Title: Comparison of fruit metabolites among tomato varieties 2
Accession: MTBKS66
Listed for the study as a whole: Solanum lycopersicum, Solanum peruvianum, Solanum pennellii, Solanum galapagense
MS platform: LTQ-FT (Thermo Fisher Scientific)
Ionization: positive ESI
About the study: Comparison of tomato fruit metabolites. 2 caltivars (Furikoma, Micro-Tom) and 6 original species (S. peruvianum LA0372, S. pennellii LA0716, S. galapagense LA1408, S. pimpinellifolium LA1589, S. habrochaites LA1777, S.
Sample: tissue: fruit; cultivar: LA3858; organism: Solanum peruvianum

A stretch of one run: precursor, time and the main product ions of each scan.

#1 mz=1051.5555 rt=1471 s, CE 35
[1033.5356,36%] [919.5862,100%] [918.4896,13%] [901.4802,10%]
[889.4545,8%] [757.2695,8%] [739.4414,4%] [595.4254,8%]
[577.4401,5%] [433.4808,7%]

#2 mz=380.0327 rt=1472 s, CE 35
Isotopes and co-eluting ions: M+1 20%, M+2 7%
[311.9213,100%]

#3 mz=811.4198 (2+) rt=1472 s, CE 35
[1165.5704,14%] [1164.6527,9%] [793.6081,9%] [788.3472,11%]
[737.0273,100%] [736.3111,11%] [722.7912,8%] [680.4843,40%]
[679.8620,8%] [666.1548,7%]

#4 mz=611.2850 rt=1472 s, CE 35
[579.2947,42%] [450.3199,100%] [449.2156,56%] [448.2269,16%]
[438.1807,14%] [437.2850,11%] [399.2562,83%] [398.2645,54%]
[397.2643,32%] [195.0857,12%]

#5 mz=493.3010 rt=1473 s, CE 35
[475.0946,100%] [465.1711,56%] [456.7891,61%] [437.2736,23%]
[412.1893,25%] [401.9791,21%] [359.1032,53%] [355.0287,30%]
[331.1830,65%] [326.3268,28%]

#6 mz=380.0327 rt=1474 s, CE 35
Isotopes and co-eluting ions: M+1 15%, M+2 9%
[311.9317,100%]

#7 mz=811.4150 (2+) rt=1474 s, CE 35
[1222.6135,9%] [1165.5764,14%] [1164.7078,8%] [793.5201,10%]
[788.4974,22%] [737.4858,37%] [736.7693,100%] [723.0856,11%]
[680.4128,62%] [666.4401,17%]

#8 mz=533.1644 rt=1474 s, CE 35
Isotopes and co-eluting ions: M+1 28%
[516.0392,7%] [515.1055,100%] [466.3782,6%] [409.1022,7%]
[391.1144,13%] [353.1710,7%] [339.1392,62%] [328.8517,6%]
[247.1250,5%] [177.2172,18%]

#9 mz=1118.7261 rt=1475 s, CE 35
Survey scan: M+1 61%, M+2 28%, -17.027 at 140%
[1100.0674,100%] [1058.2885,33%] [1008.2461,42%] [956.4071,52%]
[944.4832,47%] [938.5778,27%] [809.5483,51%] [793.7742,88%]
[680.5811,42%] [565.1891,16%]

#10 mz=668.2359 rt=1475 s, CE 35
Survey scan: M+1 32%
[649.8631,3%] [505.9573,8%] [368.8705,2%] [344.2077,100%]
[330.3201,2%] [314.3347,3%] [300.1899,8%] [207.1516,4%]

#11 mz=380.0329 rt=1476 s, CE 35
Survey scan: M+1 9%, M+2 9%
[311.9606,100%]

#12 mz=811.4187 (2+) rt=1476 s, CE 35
[1165.5659,21%] [1164.5038,10%] [793.7982,10%] [788.5836,25%]
[737.5029,39%] [736.7507,100%] [722.7831,14%] [680.9750,16%]
[680.2170,51%] [666.2672,13%]

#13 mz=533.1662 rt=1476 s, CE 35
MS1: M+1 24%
[515.1873,98%] [466.3505,7%] [409.0847,13%] [391.1235,15%]
[358.9442,6%] [353.0905,6%] [339.2157,100%] [329.1674,8%]
[247.0837,5%] [177.2008,29%]

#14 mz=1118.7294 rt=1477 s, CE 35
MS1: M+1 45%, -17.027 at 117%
[1100.7449,41%] [1066.1799,79%] [1033.0776,58%] [938.6339,60%]
[814.2725,48%] [664.2913,40%] [660.6381,100%] [655.9863,52%]
[614.0300,48%] [505.9892,44%]

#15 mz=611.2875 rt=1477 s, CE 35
[579.3273,41%] [450.3253,100%] [449.2459,57%] [448.3220,15%]
[438.2790,14%] [437.2656,12%] [399.3207,78%] [398.2529,60%]
[397.1913,29%] [195.0975,10%]

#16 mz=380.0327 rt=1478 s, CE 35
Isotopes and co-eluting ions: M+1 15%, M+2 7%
[311.9254,100%]

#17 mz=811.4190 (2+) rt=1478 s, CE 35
[1222.5459,11%] [1165.5342,23%] [793.6279,12%] [789.0130,11%]
[788.3616,17%] [737.4852,36%] [736.7542,100%] [680.9640,17%]
[680.2000,50%] [666.2310,15%]

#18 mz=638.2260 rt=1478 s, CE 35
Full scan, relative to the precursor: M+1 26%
[476.2212,3%] [314.1671,100%]

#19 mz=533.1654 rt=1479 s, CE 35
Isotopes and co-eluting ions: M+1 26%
[516.3106,5%] [515.1127,100%] [514.4824,12%] [466.3748,8%]
[409.0357,8%] [391.1950,7%] [359.1001,7%] [339.2014,68%]
[329.2347,7%] [177.1368,16%]

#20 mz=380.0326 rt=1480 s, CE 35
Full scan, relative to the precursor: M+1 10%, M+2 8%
[311.9249,100%]

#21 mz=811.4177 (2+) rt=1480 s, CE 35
[1165.5024,18%] [1164.5348,9%] [793.6581,11%] [788.5168,20%]
[737.4893,36%] [736.7989,100%] [722.8073,10%] [680.9714,19%]
[680.2399,52%] [666.2281,13%]

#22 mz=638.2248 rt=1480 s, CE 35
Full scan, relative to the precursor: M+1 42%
[476.0098,3%] [314.1880,100%]

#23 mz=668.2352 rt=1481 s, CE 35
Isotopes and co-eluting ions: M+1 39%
[650.2939,6%] [649.6080,7%] [608.3076,13%] [607.3452,15%]
[574.1980,4%] [505.9694,5%] [475.1608,9%] [344.1630,22%]
[300.1965,100%] [207.1483,21%]

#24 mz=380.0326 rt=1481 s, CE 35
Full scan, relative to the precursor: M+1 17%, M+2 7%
[311.8851,100%]

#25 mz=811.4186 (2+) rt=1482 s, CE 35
[1165.4858,21%] [1164.5400,10%] [793.3813,9%] [788.5204,31%]
[737.4901,42%] [736.7988,100%] [722.8409,12%] [681.0496,11%]
[680.2549,61%] [666.2584,13%]

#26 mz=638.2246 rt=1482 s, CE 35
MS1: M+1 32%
[476.1523,3%] [314.1388,100%]

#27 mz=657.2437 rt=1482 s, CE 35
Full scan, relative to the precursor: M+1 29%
[639.0884,100%] [621.1247,24%] [504.2366,3%] [481.1949,3%]
[328.2733,2%]

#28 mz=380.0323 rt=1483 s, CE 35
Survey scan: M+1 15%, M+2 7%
[311.9222,100%]

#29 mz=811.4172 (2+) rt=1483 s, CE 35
[1222.5133,9%] [1165.5745,19%] [793.6042,9%] [788.3642,20%]
[737.5261,28%] [736.8168,100%] [722.7913,12%] [680.9784,13%]
[680.2567,45%] [666.2614,10%]

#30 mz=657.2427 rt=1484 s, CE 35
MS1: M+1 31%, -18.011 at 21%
[639.1793,100%] [638.5491,9%] [621.0567,23%] [504.1314,3%]
[481.2170,5%] [466.0697,3%] [328.1447,3%]

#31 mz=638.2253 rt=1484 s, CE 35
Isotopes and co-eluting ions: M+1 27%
[476.0491,4%] [314.1917,100%]

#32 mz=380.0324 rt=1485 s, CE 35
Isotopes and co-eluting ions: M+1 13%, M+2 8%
[311.9831,100%]

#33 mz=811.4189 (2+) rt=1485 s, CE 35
[1165.5037,22%] [1164.5181,10%] [793.6194,12%] [788.5652,29%]
[737.4698,33%] [736.7669,100%] [722.9995,13%] [680.9028,18%]
[680.2552,50%] [666.1702,14%]

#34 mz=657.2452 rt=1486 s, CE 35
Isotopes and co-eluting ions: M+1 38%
[638.9659,100%] [621.0921,20%] [553.3342,2%] [504.1453,4%]
[482.2991,2%] [481.1718,15%] [466.3491,3%] [354.0389,3%]
[328.0260,2%]

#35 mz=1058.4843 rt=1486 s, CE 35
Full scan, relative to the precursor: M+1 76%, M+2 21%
[926.5135,12%] [896.4995,3%] [895.7375,3%] [764.4760,3%]
[602.4818,18%] [601.8600,5%] [440.3644,100%] [422.3937,14%]

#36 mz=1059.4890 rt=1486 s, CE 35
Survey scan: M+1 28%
[927.2448,26%] [896.3110,6%] [871.8418,6%] [765.6414,10%]
[603.4960,28%] [602.2706,17%] [441.4489,99%] [440.3484,100%]
[423.2900,7%] [422.4108,9%]

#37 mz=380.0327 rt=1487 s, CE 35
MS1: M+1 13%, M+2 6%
[311.9662,100%]

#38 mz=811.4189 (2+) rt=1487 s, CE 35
[1222.6040,8%] [1166.6185,7%] [1165.5212,14%] [1164.7040,8%]
[1066.5151,7%] [788.5089,19%] [736.9449,100%] [722.9882,11%]
[680.3791,54%] [666.2032,11%]

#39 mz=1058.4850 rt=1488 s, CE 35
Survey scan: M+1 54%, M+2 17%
[926.2910,14%] [896.2839,3%] [602.3909,24%] [440.3499,100%]
[422.3004,15%]

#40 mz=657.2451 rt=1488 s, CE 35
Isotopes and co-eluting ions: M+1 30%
[638.9424,100%] [621.1921,15%] [507.1528,14%] [504.2021,4%]
[495.4522,4%] [481.1938,36%] [477.7617,4%] [464.2505,4%]
[354.2229,11%] [328.0701,11%]

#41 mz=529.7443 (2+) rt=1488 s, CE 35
[727.8388,19%] [521.1141,13%] [520.3040,79%] [513.3381,13%]
[512.2006,21%] [511.3092,100%] [400.2273,24%] [366.0208,23%]
[343.0651,15%] [289.2575,20%]

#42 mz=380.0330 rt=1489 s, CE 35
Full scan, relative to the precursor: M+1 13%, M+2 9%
[311.9094,100%]

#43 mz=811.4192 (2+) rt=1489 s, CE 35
[1222.5266,10%] [1165.5364,19%] [794.0027,10%] [788.5506,24%]
[737.5214,35%] [736.7391,100%] [722.9946,17%] [680.9772,16%]
[680.2083,58%] [666.3572,21%]

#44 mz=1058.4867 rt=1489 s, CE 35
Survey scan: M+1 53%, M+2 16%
[926.4608,14%] [602.4341,19%] [440.3767,100%] [422.4556,11%]

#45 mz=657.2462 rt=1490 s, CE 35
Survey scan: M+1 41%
[639.0004,100%] [621.0687,20%] [507.0486,18%] [504.0468,13%]
[481.2015,54%] [478.0845,5%] [466.2208,7%] [354.0521,13%]
[328.2213,22%] [302.2359,5%]

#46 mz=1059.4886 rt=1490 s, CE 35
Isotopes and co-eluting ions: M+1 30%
[927.6689,11%] [927.0343,14%] [897.3221,22%] [603.5939,30%]
[602.6731,9%] [554.3027,6%] [441.4279,100%] [440.3955,67%]
[423.1287,6%] [422.3749,16%]

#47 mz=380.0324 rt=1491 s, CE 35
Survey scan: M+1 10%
[311.9256,100%]

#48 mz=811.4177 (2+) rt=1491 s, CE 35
[1165.5249,19%] [1164.4078,11%] [793.7782,12%] [788.5596,16%]
[737.4843,35%] [736.7540,100%] [722.8406,16%] [681.0003,15%]
[680.2126,47%] [666.2089,9%]

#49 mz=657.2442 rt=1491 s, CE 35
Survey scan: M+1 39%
[639.0939,100%] [638.4346,7%] [621.1965,30%] [507.1718,25%]
[504.0215,10%] [481.2488,61%] [464.1454,7%] [354.1592,15%]
[328.2500,26%] [302.3267,8%]

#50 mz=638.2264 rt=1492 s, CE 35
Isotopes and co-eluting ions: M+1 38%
[620.2198,4%] [476.0433,5%] [338.8717,8%] [330.1466,9%]
[314.2473,43%] [300.1610,100%]

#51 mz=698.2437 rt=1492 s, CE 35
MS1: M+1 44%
[679.8603,8%] [599.5193,7%] [576.4123,13%] [574.2468,28%]
[536.1359,15%] [382.3842,6%] [369.0423,10%] [360.2232,11%]
[330.1565,100%] [207.1469,14%]

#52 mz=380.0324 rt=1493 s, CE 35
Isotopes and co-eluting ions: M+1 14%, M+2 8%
[311.9730,100%]

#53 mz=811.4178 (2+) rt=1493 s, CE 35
[1222.5601,5%] [1165.5194,12%] [1164.6208,7%] [793.6196,9%]
[788.4868,15%] [736.9318,100%] [722.9741,13%] [680.5706,34%]
[679.8814,9%] [666.3863,13%]

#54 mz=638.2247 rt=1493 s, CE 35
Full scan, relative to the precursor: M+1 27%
[577.4919,2%] [476.1315,5%] [339.0278,9%] [330.1766,3%]
[314.1851,40%] [300.1686,100%]

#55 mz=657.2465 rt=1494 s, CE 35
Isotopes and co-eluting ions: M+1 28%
[639.1072,100%] [621.1386,19%] [507.0757,22%] [504.1124,4%]
[495.2469,6%] [482.0480,5%] [481.1531,55%] [466.1943,8%]
[354.1389,10%] [328.1550,11%]

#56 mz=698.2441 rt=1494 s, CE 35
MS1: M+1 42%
[680.1345,10%] [601.9579,6%] [599.4958,9%] [576.4597,11%]
[574.1756,18%] [536.1320,16%] [369.0952,6%] [360.1940,6%]
[330.1473,100%] [207.1856,9%]

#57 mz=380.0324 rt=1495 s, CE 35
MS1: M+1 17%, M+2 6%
[311.9186,100%]

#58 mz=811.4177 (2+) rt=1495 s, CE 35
[1165.5393,13%] [1164.6079,7%] [1066.4680,7%] [789.1081,7%]
[788.2875,11%] [736.9211,100%] [722.9083,18%] [681.0227,9%]
[680.2962,44%] [666.4779,11%]

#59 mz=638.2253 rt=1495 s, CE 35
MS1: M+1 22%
[620.3740,3%] [577.2877,3%] [476.1588,5%] [339.1127,6%]
[330.2603,3%] [314.2667,52%] [300.1083,100%]

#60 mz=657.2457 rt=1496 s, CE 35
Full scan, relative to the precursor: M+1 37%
[639.2073,100%] [638.5840,22%] [621.0817,14%] [507.1739,13%]
[495.0911,9%] [482.1566,13%] [481.1915,52%] [466.1550,15%]
[354.0452,17%] [328.1278,31%]

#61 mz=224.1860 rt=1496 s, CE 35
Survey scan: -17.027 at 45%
[208.1573,8%] [207.1137,100%] [183.0969,10%]

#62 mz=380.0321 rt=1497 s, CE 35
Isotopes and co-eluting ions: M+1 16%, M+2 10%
[311.9144,100%]

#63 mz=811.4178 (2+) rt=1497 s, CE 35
[1165.5054,14%] [1164.5972,7%] [793.6008,8%] [788.3289,13%]
[736.9302,100%] [728.1387,7%] [722.7980,8%] [680.6265,42%]
[679.7982,8%] [666.2584,10%]

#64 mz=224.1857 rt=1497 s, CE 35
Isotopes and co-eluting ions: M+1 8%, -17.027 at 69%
[207.9824,6%] [207.0892,100%] [196.9253,2%] [182.9445,3%]

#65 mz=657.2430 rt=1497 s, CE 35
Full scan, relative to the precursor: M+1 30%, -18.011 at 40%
[639.3585,73%] [638.7530,36%] [621.0839,29%] [575.0153,17%]
[495.2163,16%] [482.1812,29%] [481.1683,100%] [466.2191,41%]
[463.3907,25%] [328.2533,20%]

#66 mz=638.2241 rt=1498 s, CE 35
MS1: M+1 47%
[620.5099,3%] [602.2090,3%] [578.3156,3%] [577.2787,6%]
[565.0680,3%] [475.9543,6%] [338.9920,7%] [330.1826,29%]
[314.2015,84%] [300.2095,100%]

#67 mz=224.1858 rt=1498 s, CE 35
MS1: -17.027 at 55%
[208.0617,3%] [207.0862,100%] [182.8371,2%]

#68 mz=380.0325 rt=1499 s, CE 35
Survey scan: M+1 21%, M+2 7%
[311.9320,100%]

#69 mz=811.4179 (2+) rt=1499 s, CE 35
[1165.5150,17%] [1164.6952,10%] [793.7618,13%] [788.5056,30%]
[737.4851,38%] [736.7650,100%] [722.7432,14%] [681.0630,16%]
[680.1971,51%] [666.2493,12%]

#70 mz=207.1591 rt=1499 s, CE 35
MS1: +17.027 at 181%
[151.0509,100%] [145.1895,35%] [133.0399,55%] [89.0963,25%]

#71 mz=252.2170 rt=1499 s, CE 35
[207.1042,100%]

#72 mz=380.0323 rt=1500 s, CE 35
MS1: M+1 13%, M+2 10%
[311.9345,100%]

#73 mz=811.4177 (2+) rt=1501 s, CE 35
[1222.5079,9%] [1165.5620,20%] [1164.5315,10%] [794.0649,8%]
[788.5123,23%] [737.4647,42%] [736.7885,100%] [722.7907,9%]
[680.3738,64%] [666.1848,12%]

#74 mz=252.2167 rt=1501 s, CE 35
[207.1078,100%]

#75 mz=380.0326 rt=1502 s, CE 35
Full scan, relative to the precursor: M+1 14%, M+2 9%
[311.9299,100%]

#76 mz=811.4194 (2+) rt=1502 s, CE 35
[1222.5269,9%] [1165.4753,21%] [793.5555,10%] [788.2747,13%]
[737.5426,26%] [736.8163,100%] [723.0137,16%] [681.0121,12%]
[680.2524,53%] [666.1675,11%]

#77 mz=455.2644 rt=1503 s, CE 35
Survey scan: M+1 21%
[445.9930,100%] [441.1040,18%] [437.2007,72%] [314.2808,22%]
[293.3607,41%] [287.2545,25%] [279.1052,23%] [275.2554,20%]
[245.2908,34%] [227.2141,23%]

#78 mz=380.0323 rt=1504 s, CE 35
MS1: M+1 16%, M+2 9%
[311.9200,100%]

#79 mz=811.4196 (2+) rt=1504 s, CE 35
[1165.5364,20%] [793.5123,13%] [789.1221,9%] [788.4335,20%]
[737.5529,34%] [736.7786,100%] [723.0165,12%] [681.0071,19%]
[680.2594,53%] [666.2063,13%]

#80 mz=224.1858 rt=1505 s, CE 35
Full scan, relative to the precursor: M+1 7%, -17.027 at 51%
[208.1244,5%] [207.0760,100%] [182.9381,2%]

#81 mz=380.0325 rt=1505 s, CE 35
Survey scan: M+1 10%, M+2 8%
[311.9401,100%]

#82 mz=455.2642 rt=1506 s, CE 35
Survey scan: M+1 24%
[438.0641,28%] [437.0221,100%] [373.7138,56%] [368.8701,22%]
[366.7865,28%] [353.8152,28%] [309.1582,21%] [275.1833,50%]
[207.0817,30%] [148.9708,28%]

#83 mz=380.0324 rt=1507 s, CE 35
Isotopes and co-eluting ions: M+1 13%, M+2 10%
[311.9745,100%]

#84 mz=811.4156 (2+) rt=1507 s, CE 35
[1165.5571,12%] [1164.6091,6%] [1066.3945,7%] [789.0402,7%]
[788.3489,13%] [736.9169,100%] [722.8340,11%] [680.4734,43%]
[679.8647,7%] [666.2540,9%]

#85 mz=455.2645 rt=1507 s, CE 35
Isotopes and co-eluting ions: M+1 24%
[445.7152,16%] [437.1816,100%] [417.0746,13%] [401.0961,15%]
[383.3759,21%] [380.0548,17%] [376.9425,14%] [307.0313,15%]
[287.3547,19%] [275.2635,24%]

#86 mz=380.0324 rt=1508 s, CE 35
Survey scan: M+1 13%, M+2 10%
[311.9799,100%]

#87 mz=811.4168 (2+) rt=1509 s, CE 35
[1222.5051,8%] [1165.5184,18%] [794.0009,9%] [788.4775,23%]
[737.5208,28%] [736.7605,100%] [722.7502,11%] [681.1865,9%]
[680.2595,51%] [666.1415,13%]

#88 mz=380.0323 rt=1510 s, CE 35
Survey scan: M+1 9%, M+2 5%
[311.9406,100%]

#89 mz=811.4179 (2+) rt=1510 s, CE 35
[1222.5457,7%] [1165.5397,15%] [1164.6127,10%] [788.5114,24%]
[737.5467,25%] [736.7999,100%] [722.8564,11%] [680.9731,14%]
[680.2650,44%] [666.2308,13%]

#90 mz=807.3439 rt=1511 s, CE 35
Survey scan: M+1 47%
[789.2952,18%] [775.2629,100%] [757.2431,17%] [739.1611,12%]
[684.0494,6%] [652.0029,5%] [645.2283,90%] [613.2874,55%]
[522.2564,10%] [490.4301,4%]

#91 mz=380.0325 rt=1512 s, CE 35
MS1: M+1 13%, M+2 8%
[311.9448,100%]

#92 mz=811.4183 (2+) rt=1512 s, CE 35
[1222.4956,8%] [1165.4423,20%] [793.6052,13%] [788.4777,26%]
[737.4885,32%] [736.7664,100%] [722.9335,12%] [680.9580,17%]
[680.2206,52%] [666.2635,15%]

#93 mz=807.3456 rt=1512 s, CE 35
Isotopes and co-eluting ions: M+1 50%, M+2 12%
[789.2695,12%] [775.3069,93%] [757.2549,26%] [739.1934,6%]
[719.3120,6%] [684.2435,9%] [652.1816,11%] [645.1617,98%]
[613.2125,100%] [490.0245,7%]

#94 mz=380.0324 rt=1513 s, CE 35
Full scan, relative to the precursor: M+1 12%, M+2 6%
[311.9337,100%]

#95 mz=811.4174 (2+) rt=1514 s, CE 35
[1165.5221,16%] [1164.6934,8%] [793.6391,10%] [788.5774,24%]
[737.5682,25%] [736.8037,100%] [722.9041,15%] [681.0409,11%]
[680.2653,52%] [666.4211,19%]

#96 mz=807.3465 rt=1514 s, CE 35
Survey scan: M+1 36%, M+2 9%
[789.6188,4%] [789.0155,13%] [775.1694,81%] [771.3591,5%]
[757.1933,10%] [739.0273,11%] [652.1359,6%] [645.2482,100%]
[613.1098,64%] [492.3420,9%]

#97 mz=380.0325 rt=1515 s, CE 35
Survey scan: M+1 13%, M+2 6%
[311.9365,100%]

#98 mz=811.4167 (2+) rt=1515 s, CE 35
[1222.5983,10%] [1165.4712,16%] [793.5805,10%] [788.5056,20%]
[737.5801,32%] [736.7667,100%] [722.9799,18%] [680.9886,15%]
[680.2398,49%] [666.5441,12%]

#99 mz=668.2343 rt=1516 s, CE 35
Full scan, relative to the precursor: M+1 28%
[506.1758,4%] [382.1781,3%] [338.9221,6%] [330.1692,100%]

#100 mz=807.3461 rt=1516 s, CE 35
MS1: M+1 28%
[788.8807,13%] [781.9039,12%] [775.2958,100%] [757.6696,6%]
[756.8864,46%] [723.9087,12%] [684.1279,11%] [645.3998,75%]
[644.7676,10%] [613.3535,39%]
